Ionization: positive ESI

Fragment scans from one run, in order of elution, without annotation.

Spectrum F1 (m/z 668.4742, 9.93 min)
302.206 ... 12 / 333.845 ... 15 / 415.936 ... 11 / 429.050 ... 11 /
435.944 ... 12 / 437.772 ... 12 / 567.389 ... 10 / 665.477 ... 14 /
665.586 ... 12 / 668.473 ... 100

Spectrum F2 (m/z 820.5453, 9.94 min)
185.120 ... 10 / 706.489 ... 21 / 782.056 ... 13 / 801.098 ... 10 /
802.242 ... 11 / 816.494 ... 17 / 817.546 ... 88 / 818.050 ... 100 /
818.549 ... 25 / 820.546 ... 39

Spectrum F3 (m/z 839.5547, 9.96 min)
173.070 ... 27 / 199.130 ... 12 / 309.271 ... 15 / 463.261 ... 13 /
760.507 ... 14 / 816.655 ... 13 / 835.538 ... 18 / 837.082 ... 17 /
837.560 ... 14 / 839.554 ... 100

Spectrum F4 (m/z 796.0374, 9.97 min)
283.259 ... 26 / 592.973 ... 14 / 708.100 ... 14 / 712.498 ... 14 /
714.475 ... 20 / 761.021 ... 16 / 793.576 ... 18 / 793.781 ... 16 /
794.034 ... 28 / 796.041 ... 100

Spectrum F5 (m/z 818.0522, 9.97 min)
283.280 ... 13 / 309.249 ... 15 / 309.280 ... 19 / 396.923 ... 14 /
712.834 ... 14 / 745.476 ... 17 / 815.082 ... 15 / 815.553 ... 15 /
816.509 ... 16 / 818.043 ... 100

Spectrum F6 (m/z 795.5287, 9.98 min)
79.064 ... 13 / 283.266 ... 16 / 309.280 ... 13 / 407.288 ... 12 /
526.732 ... 11 / 716.493 ... 15 / 791.526 ... 10 / 792.232 ... 9 /
793.551 ... 12 / 795.534 ... 100

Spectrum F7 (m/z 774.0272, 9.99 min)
365.750 ... 15 / 738.547 ... 13 / 769.929 ... 12 / 770.531 ... 29 /
770.645 ... 12 / 771.580 ... 13 / 772.024 ... 17 / 772.057 ... 15 /
772.512 ... 18 / 774.026 ... 100

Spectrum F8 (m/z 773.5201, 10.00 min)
280.863 ... 9 / 381.007 ... 9 / 468.296 ... 11 / 472.324 ... 10 /
496.406 ... 9 / 707.511 ... 12 / 769.528 ... 18 / 769.723 ... 11 /
770.515 ... 29 / 773.523 ... 100

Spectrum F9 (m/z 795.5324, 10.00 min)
309.277 ... 8 / 323.129 ... 8 / 447.296 ... 7 / 704.216 ... 8 /
760.491 ... 10 / 770.016 ... 8 / 792.199 ... 8 / 793.027 ... 9 /
793.097 ... 10 / 795.530 ... 100

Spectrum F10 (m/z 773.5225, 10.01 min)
309.276 ... 23 / 401.168 ... 18 / 410.291 ... 13 / 481.301 ... 15 /
704.399 ... 15 / 769.842 ... 14 / 770.110 ... 21 / 770.544 ... 13 /
771.545 ... 28 / 773.516 ... 100

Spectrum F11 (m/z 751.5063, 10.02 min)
87.054 ... 10 / 256.189 ... 13 / 283.265 ... 13 / 307.698 ... 9 /
354.382 ... 10 / 410.145 ... 12 / 685.427 ... 23 / 747.519 ... 15 /
749.518 ... 17 / 751.510 ... 100

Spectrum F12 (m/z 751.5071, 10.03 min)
87.055 ... 12 / 283.263 ... 11 / 706.486 ... 10 / 720.499 ... 13 /
748.832 ... 9 / 749.183 ... 12 / 749.503 ... 15 / 749.842 ... 16 /
750.003 ... 11 / 751.513 ... 100

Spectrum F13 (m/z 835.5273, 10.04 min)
173.079 ... 100 / 174.085 ... 7 / 685.452 ... 8 / 751.512 ... 14 /
752.005 ... 10 / 773.508 ... 7 / 773.574 ... 7 / 781.513 ... 6 /
825.572 ... 7 / 833.570 ... 6

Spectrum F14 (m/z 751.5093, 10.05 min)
87.054 ... 17 / 380.244 ... 13 / 685.430 ... 30 / 686.428 ... 16 /
699.257 ... 12 / 719.998 ... 12 / 749.500 ... 21 / 749.550 ... 25 /
749.999 ... 15 / 751.514 ... 100

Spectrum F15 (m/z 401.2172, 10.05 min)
115.964 ... 29 / 247.935 ... 12 / 352.681 ... 84 / 353.185 ... 18 /
353.678 ... 28 / 354.174 ... 12 / 357.999 ... 13 / 367.994 ... 29 /
378.004 ... 46 / 399.304 ... 100

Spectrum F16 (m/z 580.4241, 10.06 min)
90.977 ... 8 / 164.983 ... 9 / 184.987 ... 9 / 248.857 ... 9 /
287.136 ... 9 / 324.839 ... 11 / 577.344 ... 12 / 578.402 ... 11 /
578.427 ... 13 / 580.424 ... 100

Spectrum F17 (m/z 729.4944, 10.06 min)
685.438 ... 100 / 686.441 ... 54 / 687.444 ... 16 / 729.498 ... 6

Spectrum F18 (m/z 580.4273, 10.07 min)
117.094 ... 3 / 138.070 ... 3 / 241.984 ... 3 / 276.945 ... 3 /
299.298 ... 3 / 411.035 ... 4 / 457.015 ... 4 / 576.414 ... 3 /
578.353 ... 4 / 580.424 ... 100

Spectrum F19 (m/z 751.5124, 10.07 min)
284.126 ... 8 / 309.276 ... 8 / 439.179 ... 9 / 555.398 ... 9 /
670.457 ... 8 / 685.440 ... 8 / 749.038 ... 18 / 749.501 ... 20 /
749.846 ... 19 / 751.510 ... 100

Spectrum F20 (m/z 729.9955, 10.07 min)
685.437 ... 100 / 686.439 ... 66 / 687.449 ... 15 / 729.995 ... 6

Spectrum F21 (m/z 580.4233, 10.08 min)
80.948 ... 4 / 122.029 ... 3 / 158.994 ... 2 / 219.206 ... 4 /
313.029 ... 2 / 508.301 ... 2 / 556.882 ... 3 / 572.922 ... 3 /
577.360 ... 3 / 580.423 ... 100

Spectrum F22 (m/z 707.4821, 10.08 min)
193.772 ... 26 / 267.175 ... 17 / 436.314 ... 16 / 564.363 ... 15 /
656.431 ... 15 / 699.984 ... 17 / 704.503 ... 21 / 705.479 ... 25 /
705.833 ... 29 / 707.482 ... 100

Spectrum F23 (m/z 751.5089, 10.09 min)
243.068 ... 8 / 309.284 ... 13 / 604.123 ... 8 / 685.434 ... 21 /
730.575 ... 8 / 749.003 ... 17 / 749.525 ... 22 / 749.608 ... 8 /
750.000 ... 14 / 751.510 ... 100

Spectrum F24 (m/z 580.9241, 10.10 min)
85.098 ... 8 / 181.952 ... 5 / 357.286 ... 8 / 393.993 ... 5 /
401.373 ... 5 / 479.290 ... 5 / 573.659 ... 7 / 578.288 ... 7 /
579.353 ... 6 / 580.924 ... 100

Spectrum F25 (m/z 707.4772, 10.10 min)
219.103 ... 10 / 239.153 ... 10 / 291.214 ... 9 / 355.225 ... 9 /
495.263 ... 11 / 551.330 ... 10 / 704.501 ... 16 / 705.481 ... 18 /
705.790 ... 12 / 707.485 ... 100

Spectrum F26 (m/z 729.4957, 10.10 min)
685.436 ... 100 / 686.440 ... 58 / 687.443 ... 10 / 729.490 ... 12

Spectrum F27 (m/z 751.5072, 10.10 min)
218.926 ... 8 / 616.942 ... 10 / 672.983 ... 8 / 685.449 ... 10 /
719.650 ... 13 / 725.504 ... 12 / 748.201 ... 9 / 749.503 ... 10 /
749.851 ... 9 / 751.501 ... 100

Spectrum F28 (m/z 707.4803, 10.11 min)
309.288 ... 8 / 609.429 ... 8 / 664.468 ... 8 / 699.178 ... 8 /
703.957 ... 9 / 704.499 ... 21 / 705.486 ... 20 / 705.703 ... 7 /
705.813 ... 9 / 707.483 ... 100

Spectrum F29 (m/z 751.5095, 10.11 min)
304.983 ... 11 / 530.360 ... 11 / 581.380 ... 14 / 685.443 ... 14 /
748.018 ... 15 / 748.507 ... 12 / 749.496 ... 22 / 749.538 ... 13 /
749.842 ... 14 / 751.503 ... 100

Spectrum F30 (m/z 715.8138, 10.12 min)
81.033 ... 41 / 229.145 ... 33 / 295.859 ... 61 / 309.282 ... 43 /
595.310 ... 33 / 670.458 ... 46 / 711.811 ... 43 / 712.477 ... 46 /
713.522 ... 44 / 715.821 ... 100
